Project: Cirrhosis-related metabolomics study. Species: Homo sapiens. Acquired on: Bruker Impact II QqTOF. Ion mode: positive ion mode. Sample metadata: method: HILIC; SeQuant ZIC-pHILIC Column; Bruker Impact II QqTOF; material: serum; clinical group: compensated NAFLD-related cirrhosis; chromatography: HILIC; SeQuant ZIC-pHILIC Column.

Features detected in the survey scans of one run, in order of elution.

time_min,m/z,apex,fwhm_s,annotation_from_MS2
4.80,633.257,2.9e3,35,
4.80,189.113,2.8e3,38,
4.85,149.061,3.8e3,20,
4.95,432.312,6.1e3,41,
4.95,223.118,4.6e3,18,
5.00,160.098,8.1e3,18,
5.00,100.076,7.7e3,20,
5.00,547.306,6.8e3,23,
5.00,271.165,2.8e3,20,C13H23N2O4+
5.09,155.107,7.4e3,26,
5.09,173.118,6.6e3,26,
5.09,137.097,4.3e3,21,
5.14,191.129,4.5e3,26,C9H19O4+
5.24,558.291,5.8e3,26,C27H44NO11+
5.24,546.256,4.7e3,18,
5.29,180.066,1.5e4,15,C9H10NO3+
5.29,105.034,8.5e3,15,
5.29,190.050,3.0e3,18,
5.34,239.092,1.9e4,18,C12H15O5+
5.34,450.322,1.8e4,21,
5.34,467.350,4.0e3,21,C26H47N2O5+
5.34,945.657,2.9e3,24,
5.39,899.634,4.1e3,18,
5.44,376.097,5.3e3,15,
5.44,149.072,3.1e3,18,
5.49,759.573,5.8e3,106,
5.49,806.565,4.3e3,33,
5.49,784.585,3.5e3,109,
5.49,804.558,2.8e3,26,
5.49,809.564,2.7e3,32,
5.53,347.126,6.2e3,21,
5.53,782.568,5.9e3,109,
5.53,151.100,5.7e3,41,
5.53,209.103,4.1e3,15,
5.58,703.576,1.2e4,158,
5.58,214.090,9.5e3,35,C10H16NO2S+
5.58,701.560,4.2e3,99,
5.63,265.119,1.4e5,12,Phenylacetylglutamine; C13H16N2O4 [M+H]+
5.63,544.341,2.3e4,55,C26H52NNaO7P+
5.63,546.356,8.0e3,67,
5.63,247.108,4.1e3,15,
5.68,496.341,3.4e5,61,
5.68,520.341,1.4e5,55,C26H51NO7P+
5.68,522.357,8.2e4,74,
5.68,524.372,4.2e4,88,LPC 18:0; C26H54NO7P [M+H]+
5.68,991.672,2.2e4,21,
5.68,494.326,2.1e4,52,
5.68,468.310,1.1e4,46,LPC 14:0; C22H46NO7P [M+H]+
5.68,466.318,1.0e4,9,
5.68,568.342,9.8e3,41,LPC 22:6; C30H50NO7P [M+H]+
5.68,502.294,6.7e3,15,
5.68,526.296,6.7e3,15,
5.68,542.326,5.3e3,41,
5.68,961.652,5.2e3,12,
5.68,510.357,4.5e3,76,
5.68,989.657,4.3e3,15,
5.73,478.295,9.4e3,15,C23H45NO7P+
5.73,480.309,6.4e3,15,
5.73,482.326,5.5e3,49,
5.73,454.294,4.1e3,20,LPE 16:0; C21H44NO7P [M+H]+
5.78,512.337,7.0e3,35,
5.88,646.417,5.7e3,17,
6.02,220.119,4.6e3,14,pantothenic acid; C9H17NO5 [M+H]+
6.07,73.065,3.5e3,80,
6.07,632.401,2.8e3,17,
6.21,132.066,5.5e3,17,C5H10NO3+
6.21,114.056,3.0e3,23,
6.26,408.086,3.0e3,17,C19H19ClNO7+
6.41,162.077,1.3e4,20,
6.41,120.066,8.4e3,25,
6.67,643.381,3.3e3,21,C32H55N2O11+
6.71,492.146,5.8e3,15,
6.76,626.356,4.0e3,17,C32H52NO11+
6.76,162.060,4.0e3,25,
6.93,181.054,7.3e3,12,
7.00,113.035,2.1e4,10,
7.00,245.077,7.5e3,9,
7.09,137.047,1.6e5,10,
7.18,121.073,3.5e4,11,
7.27,247.144,2.2e4,22,C14H19N2O2+
7.27,493.283,3.3e3,15,
7.27,153.042,2.8e3,12,
7.31,188.072,5.3e3,22,
7.68,130.051,6.8e4,14,C5H8NO3+
7.68,137.047,1.3e4,12,
7.68,148.044,1.1e4,22,
7.68,84.045,5.5e3,12,
7.68,152.033,2.9e3,12,
7.68,178.087,2.9e3,12,
7.71,158.119,6.1e3,16,
7.88,132.103,3.2e4,12,C6H14NO2+
7.98,144.103,5.1e4,13,
7.98,130.087,1.4e4,8,C6H12NO2+
7.98,864.411,1.3e4,13,
7.98,432.710,4.8e3,13,
8.06,187.073,3.6e3,14,
8.07,261.181,2.7e3,5,
8.17,118.087,1.3e6,13,
8.17,235.166,1.2e5,13,C10H23N2O4+
8.17,352.244,8.8e3,8,
8.17,182.103,5.2e3,11,
8.17,469.324,4.4e3,7,
8.23,245.077,4.8e3,11,C9H13N2O6+
8.28,209.057,2.6e3,10,
8.36,130.087,4.6e4,14,C6H12NO2+
8.36,84.081,4.3e3,14,
8.36,317.207,3.1e3,13,C15H29N2O5+
8.42,162.059,4.8e3,20,
8.45,145.033,1.1e4,18,
8.55,160.098,7.7e3,10,
8.55,261.145,3.1e3,16,C11H21N2O5+
8.62,148.098,4.4e3,9,
8.63,138.056,1.5e4,11,C7H8NO2+
8.69,153.077,2.7e3,10,
8.74,146.082,3.4e5,12,C6H12NO3+
8.74,104.071,2.1e4,12,
8.74,100.076,9.9e3,12,
8.74,190.089,4.3e3,12,
8.79,88.039,4.7e3,12,
8.79,178.054,4.0e3,15,2-amino-3-prop-2-enylsulfinylpropanoic acid; C6H11NO3S [M+H]+
8.89,168.070,2.8e3,18,
8.94,166.087,4.3e5,14,C9H12NO2+
8.94,120.081,2.4e5,14,C8H10N+
8.94,162.113,1.4e4,12,
8.94,103.055,5.4e3,14,
8.94,131.050,5.4e3,14,
8.94,863.865,5.1e3,11,
8.94,789.840,2.6e3,21,
8.99,149.061,1.1e4,15,
8.99,229.155,7.0e3,18,
8.99,781.325,6.2e3,21,
9.04,838.859,8.6e3,24,
9.08,116.071,1.7e6,15,C5H10NO2+
9.08,70.065,1.0e5,12,
9.08,212.096,5.2e4,36,C7H18NO4S+
9.08,813.850,3.7e4,9,
9.08,231.134,1.4e4,12,C10H19N2O4+
9.08,327.158,8.8e3,15,
9.08,138.054,4.2e3,12,
9.10,756.318,1.1e4,12,
9.10,174.114,3.0e3,12,
9.15,781.826,4.6e3,24,
9.15,715.816,2.8e3,18,
9.20,698.787,3.3e4,13,
9.20,707.300,2.7e4,15,
9.20,148.098,2.0e4,12,C6H14NO3+
9.20,74.024,4.3e3,12,
9.25,764.334,1.5e4,15,
9.25,136.043,7.3e3,12,
9.25,772.845,5.8e3,15,
9.25,102.055,3.3e3,18,
9.25,846.871,3.3e3,12,
9.25,821.862,2.8e3,12,
9.30,150.059,1.5e5,12,C5H12NO2S+
9.30,130.087,1.1e5,12,
9.30,133.033,3.8e4,12,
9.30,104.053,2.7e4,12,
9.30,119.017,2.4e4,12,
9.30,829.881,1.7e4,15,
9.30,782.569,5.3e3,27,
9.30,84.081,3.2e3,12,
9.30,806.568,2.8e3,27,
9.30,281.113,2.7e3,15,
9.34,132.103,8.9e5,18,C6H14NO2+
9.34,86.096,3.7e5,18,
9.34,758.569,1.9e4,27,
9.34,189.124,1.4e4,12,
9.34,760.582,9.7e3,33,PC 34:1; C42H82NO8P [M+H]+
9.34,352.171,6.7e3,9,
9.34,219.134,3.5e3,12,
9.34,128.072,2.8e3,15,
9.39,223.093,5.6e4,12,C7H15N2O6+
9.39,354.187,2.4e4,12,
9.39,209.093,2.0e4,12,C10H12N2O3 [M+H]+
9.39,703.574,1.2e4,33,
9.39,192.066,6.9e3,12,
9.39,786.601,6.4e3,28,
9.39,784.584,5.5e3,24,
9.44,175.108,5.4e4,12,C7H15N2O3+
9.44,312.165,6.6e3,18,
9.44,823.374,4.2e3,15,
9.44,129.103,3.3e3,15,
9.44,229.119,3.0e3,18,
9.49,118.087,8.5e5,12,C5H12NO2+
9.49,205.098,4.7e5,9,Tryptophan; C11H12N2O2 [M+H]+
9.49,182.082,4.2e5,9,
9.49,72.081,3.5e5,9,
9.49,188.071,2.9e5,9,
9.49,165.055,9.6e4,9,C9H9O3+
9.49,136.077,7.4e4,9,C8H10NO+
9.49,585.272,2.6e4,12,
9.49,258.110,2.5e4,12,C8H21NO6P+
9.49,370.295,6.0e3,12,
9.54,162.113,1.4e6,9,C7H16NO3+
9.54,114.067,4.8e5,9,
9.54,246.207,1.7e5,9,C13H28NO3+
9.54,198.098,1.1e5,15,
9.54,146.118,3.0e4,9,
9.54,104.071,2.5e4,12,
9.54,229.155,1.2e4,12,
